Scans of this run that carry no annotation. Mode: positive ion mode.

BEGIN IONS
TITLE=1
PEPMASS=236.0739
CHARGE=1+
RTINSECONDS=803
57.0371 68
57.9271 23
77.0210 16
95.0210 69
104.1040 13
105.0770 15
140.9890 87
178.9860 32
180.1000 60
219.0540 100
END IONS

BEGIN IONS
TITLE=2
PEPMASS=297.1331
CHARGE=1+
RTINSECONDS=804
57.0621 23
72.9680 30
81.0871 21
91.0530 26
133.0650 60
225.0070 40
227.0350 100
241.0701 21
281.0120 18
282.9831 24
END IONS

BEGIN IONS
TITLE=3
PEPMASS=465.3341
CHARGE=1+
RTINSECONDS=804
123.0890 40
133.0130 47
141.1870 39
142.1550 36
183.9731 90
337.2561 30
360.9710 44
361.9420 100
407.0661 30
447.2041 39
END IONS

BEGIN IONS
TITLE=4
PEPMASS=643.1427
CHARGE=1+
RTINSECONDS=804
196.8960 100
409.1080 86
433.0861 11
472.9390 60
473.3770 37
478.9491 11
561.1021 14
568.0750 12
569.2360 31
625.2900 49
END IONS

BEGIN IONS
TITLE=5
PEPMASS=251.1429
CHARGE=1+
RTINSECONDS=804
56.9640 17
59.0080 100
95.0650 16
98.9460 21
105.0791 12
133.0560 47
149.0370 30
153.0130 9
195.0840 9
233.1310 24
END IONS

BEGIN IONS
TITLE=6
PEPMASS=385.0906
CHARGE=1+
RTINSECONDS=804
91.0340 27
119.0810 15
149.0231 20
166.9861 18
221.0500 36
225.0990 100
227.0700 14
239.0590 51
295.0920 14
299.0770 24
END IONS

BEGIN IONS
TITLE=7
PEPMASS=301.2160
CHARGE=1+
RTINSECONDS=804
83.0240 28
113.1240 29
121.0500 28
133.0740 27
158.9700 30
173.0350 45
186.9700 27
241.9380 63
255.1100 54
283.1331 100
END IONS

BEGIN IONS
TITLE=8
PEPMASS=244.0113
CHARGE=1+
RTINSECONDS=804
54.9351 71
83.0720 51
98.9970 52
133.0021 56
144.9800 100
161.0180 99
162.9920 76
171.0830 51
189.1100 62
227.1510 55
END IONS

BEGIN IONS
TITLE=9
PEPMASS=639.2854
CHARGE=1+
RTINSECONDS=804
82.9840 9
133.0261 4
180.9051 7
270.9771 5
313.0780 13
352.9980 7
369.0880 34
565.3400 4
583.2100 64
639.2930 100
END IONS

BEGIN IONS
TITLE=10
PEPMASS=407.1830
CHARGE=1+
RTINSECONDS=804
71.0880 29
82.9650 30
95.0780 34
121.0470 27
135.8740 33
167.1781 70
197.1140 26
355.2210 100
358.9290 29
390.1950 33
END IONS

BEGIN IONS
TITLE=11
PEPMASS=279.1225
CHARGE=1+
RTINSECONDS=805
57.0500 13
148.9890 100
END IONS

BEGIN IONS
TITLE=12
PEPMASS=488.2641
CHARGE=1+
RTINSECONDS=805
74.0780 26
103.9941 4
119.0400 100
129.0270 6
133.0870 8
134.9910 23
327.1541 5
429.0061 8
488.2590 48
END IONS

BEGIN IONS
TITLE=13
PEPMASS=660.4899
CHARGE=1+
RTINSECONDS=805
71.0100 16
85.0230 24
87.0550 17
89.1261 100
133.0910 77
177.1081 33
459.1750 12
538.2560 15
586.1820 31
660.4830 35
END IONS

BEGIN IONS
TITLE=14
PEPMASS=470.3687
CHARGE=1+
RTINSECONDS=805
70.9990 31
74.0940 67
89.0271 100
123.0720 23
133.0981 85
176.9901 26
327.1370 31
329.0950 19
452.2970 35
453.3190 40
END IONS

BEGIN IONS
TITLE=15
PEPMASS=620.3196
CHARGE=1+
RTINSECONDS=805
87.0560 5
146.9220 5
184.0210 100
222.1080 4
340.0560 10
358.1410 6
539.1691 5
553.1950 4
602.2030 8
603.5590 5
END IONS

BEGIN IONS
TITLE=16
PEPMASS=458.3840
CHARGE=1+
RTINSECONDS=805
69.0031 14
109.0560 26
119.1600 100
120.1481 9
120.9570 9
123.0610 14
127.0281 70
181.0190 31
203.0160 35
441.2610 12
END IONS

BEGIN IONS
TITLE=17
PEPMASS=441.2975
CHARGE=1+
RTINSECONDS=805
71.0401 6
99.0520 100
119.0380 31
123.0740 6
133.0870 6
134.9861 5
181.0310 5
227.2551 5
352.0920 41
405.3500 4
END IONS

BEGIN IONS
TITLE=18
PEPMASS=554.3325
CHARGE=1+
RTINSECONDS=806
80.9810 15
123.0011 24
138.0560 18
201.9920 17
223.0880 18
225.1000 30
241.0850 26
284.8340 19
297.0580 17
354.2420 100
END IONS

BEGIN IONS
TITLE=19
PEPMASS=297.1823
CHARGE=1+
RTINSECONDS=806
57.0300 21
72.9850 22
81.0110 17
91.1160 25
133.1080 54
225.1050 28
226.9971 100
279.2030 19
281.0420 22
282.9250 25
END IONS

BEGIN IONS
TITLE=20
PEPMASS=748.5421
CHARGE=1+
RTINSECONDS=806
83.0590 22
88.9770 100
132.9580 40
177.0990 35
221.0101 26
556.9210 24
575.0630 23
619.4951 24
642.1010 22
748.5331 35
END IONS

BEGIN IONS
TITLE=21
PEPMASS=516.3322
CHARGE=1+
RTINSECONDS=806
85.0360 10
102.1070 100
104.0910 12
119.0801 30
135.1421 5
184.0520 18
498.0221 4
498.3871 4
END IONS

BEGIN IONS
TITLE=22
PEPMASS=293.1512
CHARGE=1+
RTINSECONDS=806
57.0110 5
101.0650 12
123.0350 100
148.9921 7
181.0320 5
197.0130 14
233.1600 6
237.1280 6
END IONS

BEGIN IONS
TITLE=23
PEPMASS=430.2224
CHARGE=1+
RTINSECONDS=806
91.0561 11
99.1061 15
119.0421 40
123.1570 30
133.0941 100
134.0511 22
199.1140 12
216.1190 85
359.9481 53
395.1040 11
END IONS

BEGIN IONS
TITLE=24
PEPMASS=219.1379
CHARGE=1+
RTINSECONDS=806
54.9751 12
83.0501 12
84.0801 8
100.1400 100
101.0831 13
110.9640 27
111.9761 25
154.9480 12
156.0040 42
174.1260 21
END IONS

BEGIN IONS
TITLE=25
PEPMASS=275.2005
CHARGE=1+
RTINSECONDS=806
85.0180 7
95.1100 6
105.0510 100
173.1740 4
196.9991 54
257.0811 10
275.2010 60
END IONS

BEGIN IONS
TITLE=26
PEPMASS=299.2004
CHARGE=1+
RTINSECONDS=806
56.9540 33
69.0650 18
80.9830 15
82.9670 16
95.0311 21
196.9880 16
239.2280 17
252.9410 27
281.0840 100
283.0540 44
END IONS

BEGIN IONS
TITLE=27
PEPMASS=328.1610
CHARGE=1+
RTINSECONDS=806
57.0210 8
73.0330 9
81.0351 7
98.9300 15
123.0441 15
221.1360 83
224.9890 29
239.1190 100
251.1130 7
328.1610 77
END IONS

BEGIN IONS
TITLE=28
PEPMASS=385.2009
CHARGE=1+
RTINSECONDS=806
72.9631 15
90.9971 17
149.0011 20
167.0580 16
221.0930 40
225.0641 100
226.9810 15
239.0401 47
295.1740 16
299.0090 27
END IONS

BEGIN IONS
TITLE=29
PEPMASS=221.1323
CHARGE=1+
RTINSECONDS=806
56.9411 9
72.9990 23
74.9961 10
91.0100 24
93.1140 17
121.0330 8
145.0251 8
149.0060 100
177.0070 10
209.0370 13
END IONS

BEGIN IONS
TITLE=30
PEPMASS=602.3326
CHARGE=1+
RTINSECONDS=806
119.0570 100
120.1180 47
123.1270 16
141.0761 9
216.0611 24
390.2160 22
439.3151 9
586.2271 9
587.0880 10
587.4490 13
END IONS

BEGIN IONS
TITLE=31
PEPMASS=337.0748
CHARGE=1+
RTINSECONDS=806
80.9920 39
84.0780 50
101.0331 59
123.0310 41
143.0581 34
158.9200 26
184.0740 39
202.1091 100
285.1200 23
320.1800 43
END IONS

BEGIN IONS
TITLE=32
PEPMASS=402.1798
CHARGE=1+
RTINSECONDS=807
71.0270 21
148.9821 33
226.0240 23
227.1170 33
228.1040 19
241.1411 28
293.0020 56
298.0850 22
349.0730 100
387.1140 19
END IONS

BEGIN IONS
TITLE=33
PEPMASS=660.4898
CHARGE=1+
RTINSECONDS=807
85.1100 33
89.1020 100
117.0370 21
133.0830 54
220.9541 16
273.2230 17
421.0780 16
525.5571 19
584.1951 24
643.1860 25
END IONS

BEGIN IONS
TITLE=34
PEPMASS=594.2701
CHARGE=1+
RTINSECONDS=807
119.0390 100
133.0150 57
165.0780 12
184.0830 14
279.2511 16
309.2271 15
322.0560 8
378.2140 11
553.7660 12
577.1151 25
END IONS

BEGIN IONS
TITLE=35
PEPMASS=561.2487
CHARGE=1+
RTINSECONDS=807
81.0350 12
102.0971 16
104.0690 13
119.0560 18
131.1081 7
132.9951 100
134.0281 53
183.9460 12
412.1841 9
502.1800 8
END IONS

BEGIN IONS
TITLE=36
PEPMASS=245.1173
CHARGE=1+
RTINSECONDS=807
54.9611 100
83.0330 83
99.0201 98
133.0660 74
145.0340 73
160.9300 93
162.9400 100
189.0280 97
217.0710 83
227.1650 72
END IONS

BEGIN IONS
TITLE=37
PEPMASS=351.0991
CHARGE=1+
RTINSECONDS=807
100.9710 73
102.0320 36
123.0620 72
124.1050 47
136.0041 100
137.0930 67
201.9930 36
228.0441 70
291.0381 35
333.4040 36
END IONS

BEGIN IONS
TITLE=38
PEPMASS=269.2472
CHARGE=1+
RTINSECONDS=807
54.9170 26
56.9981 61
68.9340 26
71.0740 36
80.9810 25
95.0411 29
99.0591 100
100.1140 42
123.1250 24
252.1330 26
END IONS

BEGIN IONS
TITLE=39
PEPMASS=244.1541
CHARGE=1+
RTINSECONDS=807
54.9731 87
72.9270 27
83.0660 100
84.9760 20
112.0000 9
129.9730 11
157.9150 10
159.8900 45
215.9930 22
226.1380 12
END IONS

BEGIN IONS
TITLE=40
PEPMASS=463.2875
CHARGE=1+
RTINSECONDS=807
73.0470 16
91.1120 8
148.9810 8
167.0471 9
177.1811 5
329.1990 6
342.0620 12
358.8860 28
359.8930 100
430.0351 25
END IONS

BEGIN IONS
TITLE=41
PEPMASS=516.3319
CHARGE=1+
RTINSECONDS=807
102.0851 100
103.0920 26
119.1320 30
120.0561 17
123.0881 23
202.0690 34
216.1271 21
221.1620 23
225.1590 31
239.0741 26
END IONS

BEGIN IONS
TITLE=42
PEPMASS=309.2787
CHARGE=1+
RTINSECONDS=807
57.0261 52
59.0111 100
84.9891 78
109.0860 21
115.0061 76
123.0710 55
165.0200 21
175.1691 38
221.1160 72
253.1181 30
END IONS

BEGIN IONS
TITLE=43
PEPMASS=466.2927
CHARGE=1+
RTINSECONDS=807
86.0630 11
104.0940 72
123.0900 18
141.1280 31
184.0401 100
227.0661 9
239.1820 20
393.1140 59
448.2191 14
448.6590 8
END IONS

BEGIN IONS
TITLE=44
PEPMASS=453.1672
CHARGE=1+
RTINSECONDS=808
133.0690 42
142.0470 65
156.1400 39
184.0770 54
195.0380 31
210.1950 32
239.1021 33
314.3020 32
354.3361 100
436.1830 40
END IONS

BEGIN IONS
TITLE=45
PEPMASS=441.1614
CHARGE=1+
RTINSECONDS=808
88.0410 44
98.9870 100
100.0461 61
123.1390 62
184.1370 32
202.1720 32
216.1620 65
285.2431 32
301.2010 35
335.2521 68
END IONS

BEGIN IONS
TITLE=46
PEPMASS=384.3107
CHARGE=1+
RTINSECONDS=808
58.9730 23
85.0680 40
119.1240 100
120.1111 70
197.0551 20
201.9701 24
213.0060 18
253.1230 21
284.2101 49
322.3590 21
END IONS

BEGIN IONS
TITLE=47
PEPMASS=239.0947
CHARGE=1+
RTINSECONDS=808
57.0320 36
69.0660 33
72.9700 37
81.0141 27
90.9250 72
92.0831 65
158.0561 37
183.0181 33
222.0580 100
225.1990 28
END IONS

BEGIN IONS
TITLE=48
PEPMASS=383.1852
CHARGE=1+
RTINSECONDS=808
119.0461 100
121.0321 4
133.0231 6
197.0600 22
213.0470 21
END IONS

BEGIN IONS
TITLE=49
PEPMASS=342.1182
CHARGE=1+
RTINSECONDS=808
57.0570 48
73.0361 100
73.9261 37
85.0370 28
90.9920 79
92.0661 31
98.9450 72
133.1070 98
150.9841 43
326.0830 40
END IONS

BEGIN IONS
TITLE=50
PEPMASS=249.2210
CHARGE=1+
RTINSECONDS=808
56.9481 55
105.0670 44
118.0640 30
133.1270 33
143.0390 38
161.0930 83
171.0970 30
193.1920 100
231.0930 31
234.2021 25
END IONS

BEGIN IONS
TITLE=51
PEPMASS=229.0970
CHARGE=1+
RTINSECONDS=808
54.9741 4
69.0311 12
100.0660 100
108.0981 7
109.0240 5
114.0930 10
115.1170 7
END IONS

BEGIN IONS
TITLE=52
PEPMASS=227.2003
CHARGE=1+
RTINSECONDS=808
54.9970 100
55.9680 43
57.0421 18
59.9660 19
73.0451 20
83.0130 46
84.0660 32
88.0970 20
95.0721 33
109.0440 22
END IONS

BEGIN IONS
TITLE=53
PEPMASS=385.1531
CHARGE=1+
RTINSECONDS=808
71.0170 23
101.0021 28
111.0210 41
129.0161 100
143.1100 37
147.0640 39
226.1870 27
227.0180 41
241.0661 23
355.1131 23
END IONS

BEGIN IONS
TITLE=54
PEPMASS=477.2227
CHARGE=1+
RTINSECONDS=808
119.0370 100
133.0950 15
225.0950 14
226.0370 14
238.9970 16
239.9580 15
265.0341 15
300.0511 17
370.1170 18
383.0930 20
END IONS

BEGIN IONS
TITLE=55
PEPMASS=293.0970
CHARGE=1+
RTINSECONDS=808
101.0361 12
123.0301 100
148.9330 7
180.9790 6
197.0681 12
233.1250 7
237.1520 6
END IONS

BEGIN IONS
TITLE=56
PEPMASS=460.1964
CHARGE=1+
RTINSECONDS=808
119.0400 100
120.0860 60
132.9521 12
149.0930 9
150.9140 9
227.0110 11
241.1570 7
293.1200 16
349.1400 17
405.1440 11
END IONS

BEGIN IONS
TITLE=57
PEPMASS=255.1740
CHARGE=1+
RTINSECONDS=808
57.0590 43
68.9221 26
80.9660 18
83.0570 19
135.1590 19
157.0280 45
195.1650 41
199.0480 100
213.1411 21
237.0200 20
END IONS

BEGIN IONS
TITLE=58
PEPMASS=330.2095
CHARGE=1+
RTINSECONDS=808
67.0400 68
83.0680 21
85.0551 38
91.0360 100
95.0370 59
99.0000 23
109.1200 19
113.0440 51
131.0040 20
148.9881 66
END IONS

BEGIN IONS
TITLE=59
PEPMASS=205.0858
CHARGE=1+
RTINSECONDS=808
85.9960 15
121.0880 17
123.9890 16
132.8851 17
148.9560 32
149.9101 50
163.9791 29
164.9560 67
187.8660 26
191.0820 100
END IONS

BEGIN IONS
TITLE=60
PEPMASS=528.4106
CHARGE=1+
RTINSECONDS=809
56.9201 21
71.0660 28
85.0940 48
89.0041 100
117.0850 14
133.0860 90
176.9980 33
371.2030 18
457.2310 14
511.5000 22
END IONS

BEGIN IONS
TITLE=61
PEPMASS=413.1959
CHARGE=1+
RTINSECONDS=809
70.9520 8
80.8820 9
83.0501 9
111.0120 17
115.0700 9
118.9910 51
123.0630 12
132.9971 100
135.0580 8
301.0960 13
END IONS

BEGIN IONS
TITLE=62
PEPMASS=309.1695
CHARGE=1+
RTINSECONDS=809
57.0490 40
58.9621 100
85.0181 69
109.0510 23
115.0660 54
123.0731 42
165.0340 18
175.0730 30
206.9821 19
221.0500 61
END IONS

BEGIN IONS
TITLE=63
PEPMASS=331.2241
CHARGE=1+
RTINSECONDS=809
67.0320 13
81.0790 15
91.0830 21
98.9941 100
108.0480 42
149.0620 17
175.1230 15
229.0110 17
271.0600 35
313.3020 15
END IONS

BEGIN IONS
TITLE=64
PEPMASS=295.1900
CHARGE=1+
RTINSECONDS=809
73.0500 12
74.0141 6
86.9960 5
91.0760 34
92.0850 16
225.0070 47
226.0190 100
226.9861 8
228.0220 17
END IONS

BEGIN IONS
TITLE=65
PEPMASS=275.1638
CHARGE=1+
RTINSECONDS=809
85.0741 6
95.0650 4
104.9611 100
172.9981 4
197.0181 56
229.0730 4
257.1580 12
END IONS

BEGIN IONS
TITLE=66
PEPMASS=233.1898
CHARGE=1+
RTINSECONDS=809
56.9720 51
69.0321 28
90.9890 23
107.0540 27
121.1431 29
135.0641 27
159.0381 23
177.0251 33
191.1880 25
218.0290 100
END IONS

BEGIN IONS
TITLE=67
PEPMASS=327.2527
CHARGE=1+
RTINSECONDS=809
56.9961 11
94.9880 18
99.0510 100
109.1180 9
153.0101 16
175.0770 15
229.1361 9
232.9370 29
251.0440 13
309.2690 12
END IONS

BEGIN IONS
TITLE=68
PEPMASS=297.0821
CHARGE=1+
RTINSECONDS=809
57.0171 28
91.0130 39
132.9830 30
133.9701 38
226.0210 42
227.0720 42
227.9630 100
280.2340 55
281.9550 55
284.0240 63
END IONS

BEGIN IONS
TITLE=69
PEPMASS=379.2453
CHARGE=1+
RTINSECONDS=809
56.9691 28
81.0210 30
121.0210 39
123.0570 50
133.0920 42
148.9650 31
232.0790 33
249.9881 58
319.1720 100
361.3120 54
END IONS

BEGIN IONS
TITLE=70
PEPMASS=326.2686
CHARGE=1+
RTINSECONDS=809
56.9721 67
58.9970 100
71.0481 38
95.0540 25
100.1250 30
121.0191 27
183.0880 33
270.1440 29
308.1080 38
309.2020 71
END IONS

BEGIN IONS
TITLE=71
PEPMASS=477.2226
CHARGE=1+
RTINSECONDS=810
119.0910 100
120.0730 59
221.0980 26
223.0350 24
224.9841 24
227.0350 37
239.1711 30
241.0401 34
301.0471 29
371.0790 36
END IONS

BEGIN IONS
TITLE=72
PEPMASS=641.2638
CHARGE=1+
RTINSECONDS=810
83.0040 18
255.0150 23
313.1410 50
331.1541 12
369.1630 60
411.0861 10
449.2440 25
567.1780 67
585.2621 28
623.2300 100
END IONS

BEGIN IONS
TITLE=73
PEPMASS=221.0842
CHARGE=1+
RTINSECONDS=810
56.9870 11
73.0230 30
75.0390 13
91.0370 29
92.0601 8
93.0500 15
149.0011 100
205.1300 9
208.1260 9
209.0210 13
END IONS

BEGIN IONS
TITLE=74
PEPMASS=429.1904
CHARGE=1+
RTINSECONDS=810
72.9950 21
99.0100 39
119.0580 25
133.0981 100
148.9640 17
167.0190 15
203.1470 26
204.1220 23
205.0740 13
359.0450 85
END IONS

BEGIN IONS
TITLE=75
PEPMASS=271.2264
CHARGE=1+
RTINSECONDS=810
56.9290 100
57.9551 93
69.0040 88
70.9910 60
81.0981 80
85.1081 45
95.0790 52
109.1430 44
194.0940 44
254.2130 39
END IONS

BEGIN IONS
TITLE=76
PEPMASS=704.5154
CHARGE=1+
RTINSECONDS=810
70.9920 14
84.9570 24
86.9501 11
89.0950 100
117.0550 18
133.0820 82
183.9670 31
220.9991 12
223.0560 10
580.2291 14
END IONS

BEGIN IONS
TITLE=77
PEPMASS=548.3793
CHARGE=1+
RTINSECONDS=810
85.0180 32
88.9610 72
120.9880 27
133.0201 80
147.1681 25
177.1550 48
205.2110 46
249.2250 100
530.2421 41
531.2111 36
END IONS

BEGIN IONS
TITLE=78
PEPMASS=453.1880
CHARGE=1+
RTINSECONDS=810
88.9810 11
119.0360 100
120.0270 59
209.1420 11
210.1360 26
227.1241 23
393.2701 19
417.3200 13
435.2050 44
436.2480 11
END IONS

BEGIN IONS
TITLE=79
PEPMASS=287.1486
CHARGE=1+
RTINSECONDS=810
57.0721 40
69.0770 71
98.9520 75
111.1250 73
170.9461 33
175.0420 32
213.1690 43
227.1591 39
241.1630 34
269.2050 100
END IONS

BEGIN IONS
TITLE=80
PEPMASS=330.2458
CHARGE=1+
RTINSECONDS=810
67.0331 90
81.0810 25
85.0470 46
91.0451 100
95.1111 77
98.9461 24
108.9940 32
113.0881 98
131.0170 20
149.0240 69
END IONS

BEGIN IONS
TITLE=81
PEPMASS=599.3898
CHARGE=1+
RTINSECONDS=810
102.0720 13
123.0921 12
184.2160 18
201.9210 6
216.0710 12
298.1640 15
385.1990 15
499.4211 7
581.1461 8
599.3940 100
END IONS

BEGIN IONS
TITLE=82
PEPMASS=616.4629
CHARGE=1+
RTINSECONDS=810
71.0241 28
89.0941 100
120.9410 15
123.1300 17
133.0511 67
177.1491 21
437.2801 21
585.3170 17
599.2800 15
600.5410 20
END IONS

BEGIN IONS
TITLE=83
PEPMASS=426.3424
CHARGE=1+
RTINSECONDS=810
57.0050 27
71.1020 67
89.0060 71
104.0560 26
119.0521 26
133.0511 49
229.0390 100
271.0130 72
283.1450 24
349.1530 23
END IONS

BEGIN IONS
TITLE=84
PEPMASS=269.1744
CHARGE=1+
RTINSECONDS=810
54.9061 32
57.0450 12
69.0550 21
81.0420 10
83.0441 11
94.9901 9
99.0210 100
107.0510 9
109.0360 23
123.1141 15
END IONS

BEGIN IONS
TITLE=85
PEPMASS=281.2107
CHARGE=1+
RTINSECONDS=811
56.9590 15
68.9731 14
73.1040 12
83.0370 10
91.0180 11
107.0090 17
133.0531 100
134.9910 18
264.9850 14
266.9861 22
END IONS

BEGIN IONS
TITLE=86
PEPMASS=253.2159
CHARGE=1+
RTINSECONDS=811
56.9601 100
67.0270 38
69.0190 51
81.0400 64
95.0880 76
98.9890 42
109.0441 62
123.1010 52
141.0730 52
197.0531 66
END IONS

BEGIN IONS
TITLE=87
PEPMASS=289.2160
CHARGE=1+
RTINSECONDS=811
85.0380 25
99.0720 24
121.0790 19
122.9950 12
134.9720 11
187.2011 12
215.1130 15
247.2210 11
271.1760 42
289.2180 100
END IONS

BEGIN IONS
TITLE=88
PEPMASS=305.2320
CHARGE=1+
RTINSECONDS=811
57.0090 12
95.0580 13
109.0491 12
111.1510 12
135.0560 17
164.0670 62
175.0520 12
199.1510 100
259.2290 17
287.2541 17
END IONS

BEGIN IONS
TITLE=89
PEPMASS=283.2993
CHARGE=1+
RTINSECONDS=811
54.9561 10
88.0471 37
142.0231 100
END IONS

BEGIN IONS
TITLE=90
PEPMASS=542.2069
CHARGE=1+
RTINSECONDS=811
102.1021 9
132.9710 23
177.0941 6
199.1620 6
413.2271 9
469.0951 100
489.3670 6
524.1480 6
525.0620 16
525.4660 21
END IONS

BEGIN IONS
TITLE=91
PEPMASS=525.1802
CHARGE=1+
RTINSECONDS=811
337.0470 8
413.1660 30
469.1400 100
END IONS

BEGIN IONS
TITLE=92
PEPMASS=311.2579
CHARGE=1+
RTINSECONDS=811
56.9561 6
73.0441 9
85.0871 7
91.0421 28
221.0750 73
225.0441 35
227.1620 6
239.0100 100
251.1490 6
293.2250 8
END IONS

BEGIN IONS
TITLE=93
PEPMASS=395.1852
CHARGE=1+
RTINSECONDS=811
95.1001 14
121.1000 43
133.1230 100
197.1180 23
199.0430 30
224.8841 19
225.1991 22
301.1410 15
335.2810 54
377.3231 12
END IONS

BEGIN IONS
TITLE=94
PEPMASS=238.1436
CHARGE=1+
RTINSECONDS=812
56.9621 91
95.1000 65
105.0641 68
107.1300 64
109.1220 69
121.1410 68
181.1360 100
191.0500 60
194.9350 64
219.0960 57
END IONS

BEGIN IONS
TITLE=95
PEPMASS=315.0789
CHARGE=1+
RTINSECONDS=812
54.9740 39
91.0301 100
92.0120 43
133.0851 82
139.1030 40
149.0311 50
187.1410 98
203.1230 72
226.0010 52
226.9470 34
END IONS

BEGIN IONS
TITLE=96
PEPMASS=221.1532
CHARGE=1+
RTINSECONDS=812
57.0311 21
72.9611 47
74.0090 30
91.0820 100
92.0350 55
143.1500 46
144.0721 84
162.0291 16
166.0921 15
180.1810 28
END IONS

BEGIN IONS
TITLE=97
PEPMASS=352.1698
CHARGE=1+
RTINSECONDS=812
56.9230 6
74.0390 5
80.9351 5
95.0300 5
99.0820 100
101.1060 7
123.1301 12
132.9971 7
137.9480 67
202.0450 7
END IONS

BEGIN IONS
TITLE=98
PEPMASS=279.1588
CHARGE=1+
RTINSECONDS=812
57.0370 13
69.0100 14
73.0490 10
82.9990 9
95.0630 9
107.1370 17
133.0621 100
135.1160 15
264.9750 12
266.9301 19
END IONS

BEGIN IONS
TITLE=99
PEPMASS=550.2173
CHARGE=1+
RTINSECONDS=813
166.9630 49
222.0830 59
223.0480 50
224.0461 53
225.0780 50
238.9660 98
240.0780 100
241.0020 63
296.0600 34
372.1840 44
END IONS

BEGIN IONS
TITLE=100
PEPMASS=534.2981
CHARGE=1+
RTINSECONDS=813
102.1171 100
104.1200 35
119.0770 21
167.0631 20
183.9820 59
221.2490 24
222.1600 20
224.9350 17
238.9040 23
239.2370 16
END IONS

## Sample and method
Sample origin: Homo sapiens
Mass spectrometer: Orbitrap Eclipse
Material: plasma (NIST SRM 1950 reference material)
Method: MS/MS in quadrupole linear ion trap
Study: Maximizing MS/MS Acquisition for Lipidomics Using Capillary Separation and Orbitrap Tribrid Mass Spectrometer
